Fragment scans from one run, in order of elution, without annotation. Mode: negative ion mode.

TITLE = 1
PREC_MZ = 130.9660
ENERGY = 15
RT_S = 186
#m/z	Intensität
92.0262	1.000

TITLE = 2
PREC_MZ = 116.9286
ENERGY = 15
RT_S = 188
#m/z	Intensität
116.9272	0.189
100.9251	0.189
99.9254	1.000
57.3348	0.292

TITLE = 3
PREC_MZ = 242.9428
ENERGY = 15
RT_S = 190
#m/z	Intensität
227.8602	0.704
203.1423	1.000
185.0532	0.259
155.9498	0.574
151.9082	0.370
130.9665	0.981
130.0624	0.611
118.9650	0.389
116.9283	0.296

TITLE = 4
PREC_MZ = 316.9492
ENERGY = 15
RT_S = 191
#m/z	Intensität
258.0840	0.198
230.0732	0.376
228.8913	0.544
226.8794	0.127
226.8745	0.236
216.0985	0.238
215.0853	0.149
211.8708	0.178
208.8700	0.792
206.8689	0.158
189.0792	0.196
185.0472	0.158
162.0569	0.218
161.0718	0.386
158.9141	0.198
148.0394	0.356
136.0405	0.198
114.0005	0.168
112.9853	1.000

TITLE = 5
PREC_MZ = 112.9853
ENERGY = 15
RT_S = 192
#m/z	Intensität
99.9261	0.365
98.8299	0.365
89.0669	0.397
85.5538	0.238
80.6825	0.317
80.3120	0.238
72.5833	1.000
69.8536	0.270
61.5085	0.809
54.4795	0.809
53.9266	0.349

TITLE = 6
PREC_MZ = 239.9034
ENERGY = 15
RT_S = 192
#m/z	Intensität
205.8244	0.432
176.9273	0.318
150.9132	1.000
149.9060	0.409
148.9019	0.705
146.9597	0.409
146.8986	0.545
142.0686	0.477
86.9776	0.380

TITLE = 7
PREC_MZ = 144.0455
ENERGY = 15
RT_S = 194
#m/z	Intensität
144.0472	1.000
116.0508	0.088
114.0337	0.161

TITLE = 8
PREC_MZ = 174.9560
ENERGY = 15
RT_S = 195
#m/z	Intensität
149.1037	0.404
138.1426	0.383
118.9655	0.425
116.9284	1.000
116.1462	0.809

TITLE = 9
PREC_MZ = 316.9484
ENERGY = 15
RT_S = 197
#m/z	Intensität
271.8758	0.114
247.0164	0.273
241.8638	0.106
230.8913	0.174
228.8812	0.129
228.7875	0.151
225.8880	0.114
208.8708	0.174
180.9214	0.129
145.0608	0.136
136.8967	0.167
112.9849	1.000

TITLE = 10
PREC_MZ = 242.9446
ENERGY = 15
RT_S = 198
#m/z	Intensität
226.8780	0.917
225.8703	0.479
209.8632	0.312
207.8599	1.000
159.0093	0.646
151.9135	0.392
146.9579	0.521
102.9724	0.750

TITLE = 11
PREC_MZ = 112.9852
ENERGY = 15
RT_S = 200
#m/z	Intensität
109.5178	1.000
101.2807	0.379
99.9260	0.379
99.3696	0.310
99.3272	0.327
99.0614	0.379
83.3072	0.259
82.7950	0.362
78.0289	0.672

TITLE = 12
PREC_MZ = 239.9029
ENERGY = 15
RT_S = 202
#m/z	Intensität
224.8628	0.392
222.8598	0.294
222.8482	0.840
222.8414	0.255
220.8589	0.294
207.8589	0.392
205.1632	1.000
184.0952	0.448
174.9587	0.333
151.9142	0.314
151.1260	0.353
149.9073	0.347
136.9350	0.627
130.9688	0.302
130.9645	0.393
93.0330	0.344
74.9759	0.294

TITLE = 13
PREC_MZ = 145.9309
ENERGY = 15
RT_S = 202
#m/z	Intensität
103.9877	0.692
99.9261	1.000

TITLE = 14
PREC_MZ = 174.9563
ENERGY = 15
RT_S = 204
#m/z	Intensität
159.9014	0.468
146.0591	0.383
138.9325	0.443
130.9657	0.383
96.9578	0.698
87.9800	1.000

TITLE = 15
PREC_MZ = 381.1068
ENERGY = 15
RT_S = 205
#m/z	Intensität
379.4513	0.400
353.1129	0.455
345.8100	0.345
337.1183	1.000
335.8871	0.255
321.0789	0.491
315.0870	0.273
295.1438	0.764
294.3214	0.345
280.0612	0.509
277.2188	0.273
277.0728	0.327
221.8745	0.345
220.9041	0.673
207.0374	0.600
179.9303	0.273
169.0876	0.273
161.9256	0.309
136.0747	0.655
133.0412	0.327
130.9666	0.345
122.9555	0.327
78.9605	0.273

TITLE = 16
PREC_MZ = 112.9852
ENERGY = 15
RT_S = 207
#m/z	Intensität
99.9236	0.202
96.4826	0.154
93.4271	0.356
84.7007	1.000
84.1049	0.183
56.4871	0.334
50.6293	0.144

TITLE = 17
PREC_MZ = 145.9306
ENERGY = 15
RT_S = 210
#m/z	Intensität
116.8812	1.000

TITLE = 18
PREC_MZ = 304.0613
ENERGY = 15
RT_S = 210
#m/z	Intensität
286.8317	0.464
268.8456	0.303
254.2988	0.589
243.8799	0.643
241.8863	0.696
225.8750	0.339
207.8596	0.661
183.8838	0.411
161.9085	0.286
161.8915	0.411
156.8942	0.322
147.0315	1.000
144.8928	0.268
127.9431	0.393
121.0275	0.322
95.0130	0.315
76.9680	0.661

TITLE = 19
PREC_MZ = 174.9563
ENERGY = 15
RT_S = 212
#m/z	Intensität
159.8922	0.675
105.4731	0.475
102.9703	0.925
78.4461	0.425
56.5810	1.000

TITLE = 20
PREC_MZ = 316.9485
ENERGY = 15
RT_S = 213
#m/z	Intensität
277.0989	0.080
269.8804	0.068
264.9716	0.077
255.1130	0.096
250.8349	0.080
241.0882	1.000
227.8836	0.116
211.0919	0.100
209.8775	0.061
202.0639	0.048
196.2179	0.048
157.8939	0.087
138.9321	0.096
135.0638	0.090
135.0469	0.421
121.0291	0.895
119.0497	0.450
117.0325	0.180
115.0425	0.067
112.9849	0.058
93.0337	0.235
91.1116	0.086

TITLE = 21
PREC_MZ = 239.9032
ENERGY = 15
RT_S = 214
#m/z	Intensität
221.8668	0.951
208.8682	0.439
207.8602	0.366
205.8530	0.488
150.9160	0.951
150.8949	0.634
149.9075	0.463
133.9260	0.488
132.9028	1.000
131.8945	0.610
130.9665	1.000
121.0312	0.951
102.9725	0.585

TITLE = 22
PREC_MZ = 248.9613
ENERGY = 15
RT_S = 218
#m/z	Intensität
236.2736	0.852
230.6801	0.556
178.4940	0.556
176.1259	0.815
112.9859	0.815
106.2796	1.000

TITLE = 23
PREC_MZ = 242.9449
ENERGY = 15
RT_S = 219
#m/z	Intensität
241.0108	0.385
224.8535	0.487
208.8667	0.487
207.8645	0.897
197.0105	0.795
196.0808	0.513
181.8758	0.410
179.9913	1.000
166.8664	0.385
164.8978	0.615
156.8924	0.692
136.0388	0.795
130.9666	0.590
116.9276	0.615
100.9328	0.769

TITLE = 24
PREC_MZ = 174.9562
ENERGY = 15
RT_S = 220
#m/z	Intensität
158.9174	0.849
86.9756	0.929
68.8896	0.663
59.9739	1.000

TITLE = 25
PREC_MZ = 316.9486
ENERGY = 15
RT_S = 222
#m/z	Intensität
274.8232	0.057
241.0875	0.760
239.9823	0.057
234.2394	0.074
228.8925	0.135
227.8790	0.044
226.8768	0.076
225.8709	0.046
224.8791	0.039
208.8662	0.098
207.8566	0.035
200.9850	0.100
199.0772	0.074
182.0719	0.063
147.0450	0.150
135.9328	0.031
135.0454	0.203
133.0279	0.072
131.0491	0.045
121.8468	0.052
121.0290	1.000
119.0502	0.462
112.9860	0.150
93.0369	0.056
93.0330	0.073
91.0561	0.037
75.0598	0.031

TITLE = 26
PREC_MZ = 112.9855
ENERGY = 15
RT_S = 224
#m/z	Intensität
99.9249	1.000

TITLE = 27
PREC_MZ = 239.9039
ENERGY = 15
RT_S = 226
#m/z	Intensität
223.8585	1.000
222.8610	0.433
194.9297	0.224
164.8981	0.224
150.9134	0.970
149.8966	0.448
146.9616	0.328
132.9077	0.388
130.9678	0.299

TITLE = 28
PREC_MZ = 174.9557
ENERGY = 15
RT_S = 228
#m/z	Intensität
169.8495	1.000
165.7939	0.385
164.0705	0.611
150.9550	0.795
148.9610	0.744
118.9665	0.359
102.0280	0.436
96.9339	0.385
89.9727	0.385
77.9023	0.385
61.9521	0.385

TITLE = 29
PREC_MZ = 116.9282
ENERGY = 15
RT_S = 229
#m/z	Intensität
116.9304	1.000
109.9861	0.258
100.9234	0.338
99.9270	0.596

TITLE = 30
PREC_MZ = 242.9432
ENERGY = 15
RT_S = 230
#m/z	Intensität
226.8764	0.673
225.8586	0.382
224.8629	0.273
208.8697	0.709
207.8599	0.600
206.8693	0.527
152.9109	0.382
132.9720	0.563
132.9070	0.273
130.9649	1.000

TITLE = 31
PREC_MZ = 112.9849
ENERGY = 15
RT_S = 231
#m/z	Intensität
105.8472	0.590
102.9053	1.000
97.9262	0.385
67.8972	0.487
54.9277	0.436

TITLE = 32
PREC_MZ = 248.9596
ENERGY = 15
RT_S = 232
#m/z	Intensität
166.8624	1.000
154.9896	0.643
148.9020	0.821

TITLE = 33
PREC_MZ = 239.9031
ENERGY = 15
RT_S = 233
#m/z	Intensität
220.8579	0.345
194.9059	0.309
162.8960	0.602
162.8912	0.165
155.9891	0.473
151.9245	0.345
150.9157	1.000
132.9073	0.176
132.9024	0.896
130.9648	0.836
122.0248	0.436
87.1029	0.255
86.9757	0.491

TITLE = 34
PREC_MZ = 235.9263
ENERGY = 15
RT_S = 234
#m/z	Intensität
190.9140	0.903
171.1027	0.484
169.0308	0.484
167.0297	0.581
149.9164	0.452
139.8891	0.645
102.9501	1.000

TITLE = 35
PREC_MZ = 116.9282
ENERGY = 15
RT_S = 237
#m/z	Intensität
116.9289	0.400
100.9248	0.425
99.9262	1.000

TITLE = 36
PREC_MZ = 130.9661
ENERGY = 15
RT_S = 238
#m/z	Intensität
56.4788	1.000

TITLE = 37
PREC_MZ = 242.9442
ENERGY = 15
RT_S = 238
#m/z	Intensität
229.2323	0.342
226.8768	0.634
225.8713	0.683
208.8590	0.561
207.8606	0.463
156.8882	0.415
146.9619	1.000
136.9359	0.976
130.9664	0.463
86.9745	0.390

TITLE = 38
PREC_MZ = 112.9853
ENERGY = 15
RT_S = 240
#m/z	Intensität
110.0023	0.326
95.7863	0.349
93.3567	0.395
86.7176	0.349
85.1081	1.000
84.1280	0.907
74.4049	0.577
70.7988	0.551
63.1482	0.651
60.0760	0.349
52.4980	0.395
52.4142	0.535

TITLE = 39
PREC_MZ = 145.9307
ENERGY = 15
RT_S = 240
#m/z	Intensität
122.0062	1.000

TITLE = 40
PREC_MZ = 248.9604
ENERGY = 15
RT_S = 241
#m/z	Intensität
186.8834	0.205
180.9142	0.654
168.8640	0.577
166.8688	0.243
149.9988	1.000
112.9836	0.423

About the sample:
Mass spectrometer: Waters SYNAPT G2-S
